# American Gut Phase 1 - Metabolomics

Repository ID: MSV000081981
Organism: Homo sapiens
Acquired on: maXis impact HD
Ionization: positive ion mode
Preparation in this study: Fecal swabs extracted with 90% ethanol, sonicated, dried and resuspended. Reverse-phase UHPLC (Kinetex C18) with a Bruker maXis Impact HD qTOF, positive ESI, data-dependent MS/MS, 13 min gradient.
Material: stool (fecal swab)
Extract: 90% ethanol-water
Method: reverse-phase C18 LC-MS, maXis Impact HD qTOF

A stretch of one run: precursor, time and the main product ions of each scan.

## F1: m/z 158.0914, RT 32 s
112.0884|122
112.1135|46
114.9722|79
116.0713|47
116.9746|74
117.0713|57
125.0007|107
130.0267|46
134.9784|46
158.0918|1000

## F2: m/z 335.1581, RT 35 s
130.0520|171
159.0751|496
181.0914|77
206.1173|113
225.0831|152
271.0961|88
272.0929|141
288.1184|1000
289.1245|306
335.1559|310

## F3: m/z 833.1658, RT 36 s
167.1205|43
195.1122|782
196.1142|66
212.1379|1000
213.1395|114
234.1237|36
305.7824|21
446.4166|21
506.4156|23
538.8686|24

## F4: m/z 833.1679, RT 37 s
167.1205|52
195.0779|18
195.1120|515
196.1177|63
198.1063|19
212.1386|1000
213.1403|126
409.8602|18
512.0916|17
697.6358|22

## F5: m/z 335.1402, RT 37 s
159.0760|296
160.0778|83
180.0794|111
195.1235|96
206.1067|89
243.1347|83
271.0912|213
288.1162|1000
289.1408|80
316.0984|83

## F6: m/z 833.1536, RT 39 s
125.0745|17
167.1144|20
195.1123|552
196.1159|48
210.0715|14
212.1388|1000
213.1421|173
214.1518|15
491.4232|12
678.0153|15

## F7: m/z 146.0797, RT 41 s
86.0588|1000
117.9667|90
122.0226|53
128.0670|207
135.0105|87
144.0291|74
146.0828|288

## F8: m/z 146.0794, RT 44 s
86.0597|1000
87.0604|65
103.0488|41
104.0689|52
121.9609|68
128.0714|35
133.0261|36
136.9491|25
137.0135|28
146.0825|254

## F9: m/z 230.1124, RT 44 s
98.0602|70
142.1028|94
143.9668|70
158.0923|72
160.0239|55
182.9521|55
184.1075|60
215.0126|84
220.0038|74
230.1125|1000

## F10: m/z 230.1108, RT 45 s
90.0557|65
126.0569|113
138.1038|65
153.0655|83
167.0838|74
184.1104|142
185.1146|65
206.1207|86
213.9208|71
230.1124|1000

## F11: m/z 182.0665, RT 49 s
95.0863|94
97.9687|352
113.9599|138
141.9596|185
147.9865|97
159.1004|100
159.9687|865
165.0813|103
167.0429|179
182.0664|1000

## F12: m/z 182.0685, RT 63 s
97.9669|218
131.9764|96
141.0258|105
141.9592|351
157.9648|108
158.9699|79
159.9692|439
167.0414|119
168.0482|79
182.0673|1000

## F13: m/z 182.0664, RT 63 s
97.9691|256
113.9654|68
115.9745|141
123.0697|75
131.9757|131
141.0250|79
141.9577|168
159.9693|644
178.9973|100
182.0659|1000

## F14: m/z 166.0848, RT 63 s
84.9596|433
102.9703|110
115.9980|48
120.0809|1000
121.0836|54
124.0874|116
143.9962|43
149.0180|54
166.0886|312

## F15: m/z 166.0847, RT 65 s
84.9590|437
118.9415|69
120.0806|1000
121.0833|57
125.9430|51
125.9818|71
142.9659|60
143.9907|151
144.9564|54
146.9330|66

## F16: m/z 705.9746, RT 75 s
82.9463|61
289.9995|59
310.9301|75
393.3996|75
546.8415|100
643.9529|127
644.0142|1000
644.9772|70
645.0186|139
705.9810|507

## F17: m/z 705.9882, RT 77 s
82.9435|59
228.9076|51
277.1255|57
469.7157|53
541.0270|59
602.0233|188
618.3993|62
644.0104|1000
645.0108|134
705.9834|393

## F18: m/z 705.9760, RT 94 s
209.0293|79
428.9543|84
561.9455|74
602.0203|185
622.0139|79
623.3257|77
644.0093|1000
645.0099|129
670.2961|79
705.9789|486

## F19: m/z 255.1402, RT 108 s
123.0064|76
167.1188|64
169.1149|48
195.1128|840
196.1164|72
213.9227|41
217.1094|41
237.1806|55
238.1163|1000
239.1205|199

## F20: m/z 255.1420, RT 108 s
125.0703|214
132.0667|51
167.1182|65
195.1124|707
196.1144|60
197.1322|54
209.1485|59
226.9961|52
238.1166|1000
239.1160|63

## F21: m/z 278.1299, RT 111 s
87.0419|879
152.9498|637
164.9510|849
178.0813|879
182.0703|1000
185.9182|818
194.9420|576
233.0451|667
249.0377|697
251.0771|758

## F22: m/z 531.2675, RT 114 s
100.8566|74
219.0013|65
276.8513|82
277.1255|1000
278.1335|102
345.1009|104
378.0345|69
407.0471|74
463.9944|97
474.1308|102

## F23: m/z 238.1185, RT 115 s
89.0563|116
125.0713|103
163.0748|73
165.0996|75
167.1204|171
178.0807|73
195.1111|1000
196.1008|78
213.9234|103
238.1199|756

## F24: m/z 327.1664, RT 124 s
113.9630|50
116.0714|101
165.1038|105
183.0735|50
184.1022|64
200.0402|61
239.0988|69
256.1304|127
299.9027|53
327.1674|1000

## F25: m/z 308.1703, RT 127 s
83.0474|46
125.0649|48
167.1136|89
194.0878|46
195.1116|502
196.1241|58
197.1168|55
248.0743|42
306.1448|50
308.1726|1000

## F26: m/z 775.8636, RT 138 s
92.0704|302
510.8597|291
528.8760|214
652.7975|241
749.3517|187
757.8570|1000
758.3614|612
766.8687|518
767.3622|299
775.8666|511

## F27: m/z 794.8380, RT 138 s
166.8679|84
407.8432|88
528.8761|160
535.7447|62
626.7698|63
652.7924|217
653.7983|59
730.8904|244
731.3832|74
794.8399|1000

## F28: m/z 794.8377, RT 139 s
451.8219|58
485.8057|60
528.8718|109
602.8375|57
619.8601|64
652.7913|233
653.7962|68
730.8806|163
731.3867|139
794.8414|1000

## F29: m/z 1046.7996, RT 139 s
490.0522|156
492.9584|119
634.7747|131
652.7921|1000
675.9004|117
730.8846|114
743.8619|208
794.8361|753
795.3537|289
795.8304|164

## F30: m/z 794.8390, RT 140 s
166.8665|75
485.8004|43
503.8041|50
626.7825|49
652.7898|102
730.8840|164
731.3896|73
731.8771|49
739.8943|42
794.8387|1000

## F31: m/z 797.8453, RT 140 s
441.8858|69
510.8010|81
528.8671|164
652.7905|208
653.7964|86
730.8849|241
731.3915|106
794.8368|1000
795.3400|651
795.8437|142

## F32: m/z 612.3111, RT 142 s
152.0790|78
157.0957|112
296.1270|81
310.1496|183
377.1344|96
443.1632|75
483.1963|87
588.3488|102
595.2747|137
612.3137|1000

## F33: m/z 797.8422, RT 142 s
374.9877|62
524.8801|56
528.8761|104
584.8298|67
652.7939|177
730.8838|169
731.4005|67
794.8392|1000
795.3414|512
795.8353|139

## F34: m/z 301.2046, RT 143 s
89.0597|184
116.0694|22
133.0857|252
134.0840|33
177.1111|83
239.1441|51
283.1726|1000
284.0513|25
284.1788|157
285.1872|29

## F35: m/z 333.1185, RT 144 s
115.0041|36
132.0724|41
215.1274|37
221.1147|36
227.2084|47
229.0453|36
231.0888|35
248.0737|31
275.1105|237
333.1143|1000

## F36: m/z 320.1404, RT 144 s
138.0267|59
147.0809|45
148.9032|56
158.0603|48
160.9527|50
245.0941|326
261.1312|807
274.9403|59
304.1865|54
320.1399|1000

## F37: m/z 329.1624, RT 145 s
87.0421|136
103.0392|768
103.0742|219
147.0641|357
163.0952|173
191.0914|272
207.1185|133
209.1023|144
265.1289|1000
311.1332|788

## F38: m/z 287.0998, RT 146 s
76.0401|111
171.0782|76
174.9595|79
183.0719|114
183.1260|100
236.1036|84
243.1367|98
257.1396|89
272.1837|76
287.1039|1000

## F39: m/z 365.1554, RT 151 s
140.0657|35
220.9643|36
233.1718|45
272.0630|36
293.1006|58
303.0481|39
305.1538|41
363.0029|47
363.1607|1000
365.1581|448

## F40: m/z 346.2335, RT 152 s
89.0594|538
133.0852|473
134.0887|63
177.1111|161
239.1512|80
265.1608|35
327.2020|1000
328.2051|298
329.2032|62
344.2310|79

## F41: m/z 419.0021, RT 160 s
97.0280|111
127.0359|109
163.0152|130
198.9927|109
200.9917|151
221.0201|234
238.9795|188
326.9820|147
327.9700|94
419.0043|1000

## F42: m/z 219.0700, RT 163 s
126.0436|102
130.0431|92
139.0487|151
146.0385|180
155.0491|134
159.0394|134
161.0729|87
168.0542|303
190.0680|386
219.0697|1000

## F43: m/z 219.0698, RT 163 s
115.0091|62
123.1154|66
139.0555|70
152.0604|78
155.0421|83
156.1010|70
161.0661|182
168.0521|248
190.0649|227
219.0700|1000

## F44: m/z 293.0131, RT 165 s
149.1040|35
156.0052|73
192.9311|40
199.9537|51
220.1343|40
221.0655|56
232.1762|40
262.0570|58
291.1654|36
293.0136|1000

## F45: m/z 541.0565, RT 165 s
156.0104|528
158.0166|25
229.1188|26
235.9655|21
269.1332|27
271.0309|1000
271.1168|26
272.0328|167
273.0259|166
500.0562|21

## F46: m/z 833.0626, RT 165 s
156.0090|21
173.1448|19
293.0128|1000
294.0152|150
295.0128|81
311.0259|64
312.0285|19
563.0410|132
564.0374|51
565.0395|24

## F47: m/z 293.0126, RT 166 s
79.0212|72
117.0350|60
123.1160|70
173.0783|58
200.1103|82
220.9424|65
254.9911|53
271.9922|104
287.1522|82
293.0118|1000

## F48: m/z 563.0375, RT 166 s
111.0956|78
233.1737|78
262.1091|112
271.0265|136
293.0117|1000
294.0121|165
353.1913|85
385.0393|80
465.1714|87
479.0837|80

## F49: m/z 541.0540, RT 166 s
113.0503|60
125.0362|62
156.0085|386
271.0320|1000
272.0274|229
273.0351|225
297.0221|72
477.9420|70
479.4572|102
516.2136|70

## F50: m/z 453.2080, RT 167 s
173.0776|99
192.0650|123
225.0606|85
238.1221|82
312.0598|96
345.1735|82
393.2168|290
446.2030|105
451.2125|669
453.2124|1000

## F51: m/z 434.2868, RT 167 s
89.0594|410
133.0853|390
134.0893|48
177.1121|150
221.1413|37
371.2274|43
415.2531|1000
416.2573|209
417.2630|34
432.2792|286

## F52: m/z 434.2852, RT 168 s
89.0599|305
131.0677|28
133.0856|409
177.1141|149
221.1363|46
327.1964|29
415.2539|1000
416.2547|245
417.2603|38
432.2794|364

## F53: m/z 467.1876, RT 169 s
137.0638|14
226.0601|13
327.0553|15
348.0870|14
349.1862|37
350.1834|14
407.1890|183
408.2002|21
465.1935|1000
467.1909|138

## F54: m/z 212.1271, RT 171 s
121.1025|151
124.0766|844
125.0827|119
126.0903|170
139.0994|116
149.0230|1000
151.0234|119
194.1128|131
195.1215|145
212.1261|923

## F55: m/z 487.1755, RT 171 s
260.0578|81
287.1389|71
298.1307|76
303.0352|79
314.7447|81
417.4537|86
429.1731|389
430.1824|116
455.2628|94
487.1763|1000

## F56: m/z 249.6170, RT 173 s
119.0810|303
132.9391|424
152.0589|303
161.0611|495
166.9474|303
189.0395|444
202.1158|353
208.0022|303
227.1054|1000
233.0701|414

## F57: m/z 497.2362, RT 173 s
362.1061|15
364.0969|18
407.2011|15
437.1927|24
437.2389|106
438.2483|29
448.6946|16
495.1558|30
495.2419|1000
497.2383|236

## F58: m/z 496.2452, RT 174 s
427.4872|23
437.2343|622
438.2385|153
439.2431|56
490.1490|22
493.3269|25
496.2462|1000

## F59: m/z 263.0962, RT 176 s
146.0431|181
155.0458|126
177.0625|146
181.0639|179
183.0791|150
203.0773|219
225.0844|117
234.0905|186
240.0887|215
263.0974|1000

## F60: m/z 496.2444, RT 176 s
139.0660|30
175.0917|25
207.1012|31
317.3152|34
325.1498|40
419.2090|40
437.2359|499
438.2381|123
493.2257|43
496.2432|1000

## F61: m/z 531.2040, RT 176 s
93.0281|36
193.0483|27
231.1040|27
239.0808|36
405.2027|30
473.1954|205
474.2034|36
475.1900|37
528.1939|56
531.1996|1000

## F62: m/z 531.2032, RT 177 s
103.0412|140
235.1208|68
271.1379|73
386.8753|72
420.9452|65
453.9192|65
455.1859|70
473.1966|247
474.1958|92
531.2007|1000

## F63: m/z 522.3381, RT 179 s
89.0592|422
133.0848|502
177.1112|270
221.1375|57
309.1909|46
459.2852|50
503.3065|1000
504.3130|258
520.3320|844
522.3328|54

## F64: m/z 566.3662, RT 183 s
89.0595|288
133.0851|313
134.0906|56
177.1121|131
353.2146|33
547.3315|610
548.3329|125
549.3424|43
564.3595|1000
566.3625|43

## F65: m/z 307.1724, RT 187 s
89.0580|492
133.0862|395
159.0493|653
163.0314|314
164.0691|556
168.0543|1000
225.0863|653
269.1092|484
280.9044|314
305.1573|895

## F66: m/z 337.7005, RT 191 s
81.0699|116
89.0585|1000
133.0850|323
145.0993|139
151.0842|124
175.0954|154
188.1050|124
189.0411|214
210.1134|263
329.1859|169

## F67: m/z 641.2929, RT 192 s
100.0463|13
179.0812|17
525.2838|43
583.2900|150
584.3007|67
585.3001|13
592.9198|13
638.3499|17
638.8007|18
641.2993|1000

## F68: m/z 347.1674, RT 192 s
122.0417|40
160.0520|50
168.0529|43
203.8755|39
209.1066|37
221.1099|40
224.1150|36
253.8666|40
329.1266|42
347.1663|1000

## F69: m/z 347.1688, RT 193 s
144.0792|87
158.9630|89
165.0859|124
174.0033|68
181.0044|75
190.0356|70
309.2068|63
337.0954|87
345.1542|117
347.1669|1000

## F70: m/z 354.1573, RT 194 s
121.0824|27
244.0577|27
260.1439|28
262.2211|39
293.9456|28
295.1730|28
340.7035|27
350.9665|37
351.8946|30
354.1584|1000

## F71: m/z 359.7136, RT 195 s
89.0591|1000
133.0871|659
144.0790|402
145.0160|409
166.0900|523
177.1105|561
188.1051|515
276.1565|515
337.1805|409
351.2007|621

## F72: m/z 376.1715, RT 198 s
103.0398|37
133.0871|51
154.0267|35
170.0588|103
171.0578|36
177.1159|36
195.0842|48
232.1258|39
333.0797|37
376.1707|1000

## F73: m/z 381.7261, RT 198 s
89.0580|785
124.0786|215
133.0848|1000
144.0771|269
163.0285|291
166.0903|203
188.1032|228
210.1160|222
373.2130|383
373.7137|260

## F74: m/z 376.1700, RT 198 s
87.0439|39
89.0587|58
103.0382|70
166.0860|30
171.0644|35
178.1192|50
199.1257|50
247.0837|32
362.2209|33
376.1706|1000

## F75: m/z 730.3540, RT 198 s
137.9358|25
147.0792|27
613.3409|96
615.3569|37
662.6367|42
671.3444|467
672.3539|148
674.3555|29
726.3976|31
730.3557|1000

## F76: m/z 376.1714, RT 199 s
80.0547|69
89.0577|116
133.0838|134
144.0742|78
146.0460|67
199.1260|90
221.1466|75
269.1068|69
368.1834|69
376.1697|1000

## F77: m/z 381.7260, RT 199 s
89.0575|903
102.0715|438
133.0824|1000
144.0729|579
155.0552|333
177.1119|667
188.1029|903
210.1198|404
217.1100|588
369.0143|351

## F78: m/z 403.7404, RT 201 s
89.0582|1000
133.0883|585
144.0754|453
166.0872|271
177.1109|320
188.0986|247
232.1293|211
243.1519|203
391.0313|187
395.2260|553

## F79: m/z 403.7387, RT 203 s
89.0589|1000
133.0844|625
144.0752|321
166.0898|304
177.1087|451
188.1082|419
189.0466|299
210.1177|342
384.2308|402
395.2305|522

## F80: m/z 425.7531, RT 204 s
89.0582|1000
133.0852|815
144.0767|221
166.0870|242
188.1039|494
210.1163|727
254.1430|252
276.1568|174
417.2374|416
417.7441|435

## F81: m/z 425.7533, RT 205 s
89.0586|438
133.0829|645
166.0892|765
177.1092|281
188.1044|1000
189.0417|300
210.1164|645
221.1375|272
232.1309|419
417.2378|410

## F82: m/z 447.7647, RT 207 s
89.0588|850
133.0837|1000
144.0748|389
166.0866|592
177.1099|636
188.1055|489
210.1163|392
232.1271|392
276.1534|304
439.2498|389

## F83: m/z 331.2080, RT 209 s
81.0669|29
120.0020|25
181.9946|23
213.1092|22
234.1243|23
264.0684|22
289.2050|23
319.2086|20
329.1924|208
331.2089|1000

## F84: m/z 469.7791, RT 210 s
89.0593|653
133.0847|1000
144.0778|361
166.0877|335
177.1128|415
188.1041|341
210.1159|292
450.2736|281
461.2643|331
461.7632|337

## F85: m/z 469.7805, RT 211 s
89.0604|731
133.0852|1000
177.1116|230
188.1059|363
210.1145|201
232.1263|286
458.7931|230
461.2695|416
461.7657|271
469.7832|265

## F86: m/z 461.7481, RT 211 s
89.0589|640
103.0377|627
133.0853|1000
144.0769|279
166.0902|300
177.1130|567
188.1044|267
195.0948|255
207.1184|219
254.1406|397

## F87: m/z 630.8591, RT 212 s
131.0763|347
133.0865|773
177.1095|525
287.1534|312
300.0910|305
437.2411|418
489.0229|404
622.3578|503
622.8425|1000
630.8499|979

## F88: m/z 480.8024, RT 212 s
89.0600|1000
133.0847|818
144.0770|340
166.0917|242
177.1128|738
188.1048|422
199.1250|349
210.1154|177
221.1399|374
479.2409|534

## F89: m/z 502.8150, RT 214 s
89.0592|1000
133.0841|899
177.1134|422
188.1015|155
199.1273|275
210.1178|157
221.1382|284
232.1315|340
243.1498|153
501.2574|705

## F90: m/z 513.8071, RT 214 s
89.0580|1000
133.0838|790
144.0751|210
166.0881|323
177.1097|310
210.1158|304
502.8109|238
503.3123|229
505.2923|850
505.7946|596

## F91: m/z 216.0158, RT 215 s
128.8733|68
165.0128|127
167.0194|119
181.0394|51
187.9285|66
188.0284|57
193.0013|74
194.9373|47
199.1285|49
216.0159|1000

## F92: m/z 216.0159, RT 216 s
101.0784|43
133.9233|48
141.0933|35
165.0095|74
166.0208|181
167.0163|45
181.1207|35
185.9557|42
205.1011|42
216.0170|1000

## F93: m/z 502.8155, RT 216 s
89.0587|691
103.0370|458
133.0840|1000
166.0901|470
177.1113|870
199.1250|388
210.1127|309
221.1369|385
243.1508|412
501.2541|506

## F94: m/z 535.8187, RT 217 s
89.0593|804
133.0834|846
144.0771|375
177.1113|491
232.1309|242
524.8391|250
525.3282|287
527.3028|886
527.8100|363
535.8204|1000

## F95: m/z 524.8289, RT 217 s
89.0590|1000
133.0851|730
144.0770|133
155.0987|163
166.0899|245
177.1131|642
210.1133|145
221.1308|208
232.1271|137
523.2761|589

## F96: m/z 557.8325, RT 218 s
89.0595|1000
131.0714|230
133.0871|541
166.0906|469
177.1105|579
276.1549|278
547.8492|333
549.3221|641
549.8199|453
557.8245|948

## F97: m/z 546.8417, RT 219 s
87.0422|292
89.0590|993
133.0856|1000
177.1116|652
188.1057|318
199.1201|289
221.1434|292
254.1443|294
545.2888|782
546.8466|254

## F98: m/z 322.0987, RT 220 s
123.0809|41
210.0596|41
224.0695|27
228.0742|54
256.0724|95
279.0799|26
290.0749|34
291.0796|25
307.0784|175
322.0995|1000

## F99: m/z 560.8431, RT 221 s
89.0590|794
102.0676|152
131.0679|126
133.0848|1000
155.0973|173
177.1105|754
199.1226|316
221.1383|298
243.1518|180
558.3268|137

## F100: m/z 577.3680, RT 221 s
89.0583|992
133.0856|1000
149.0239|303
188.1063|570
193.0446|525
568.8651|582
569.3593|323
571.3278|635
571.8386|340
577.3743|433
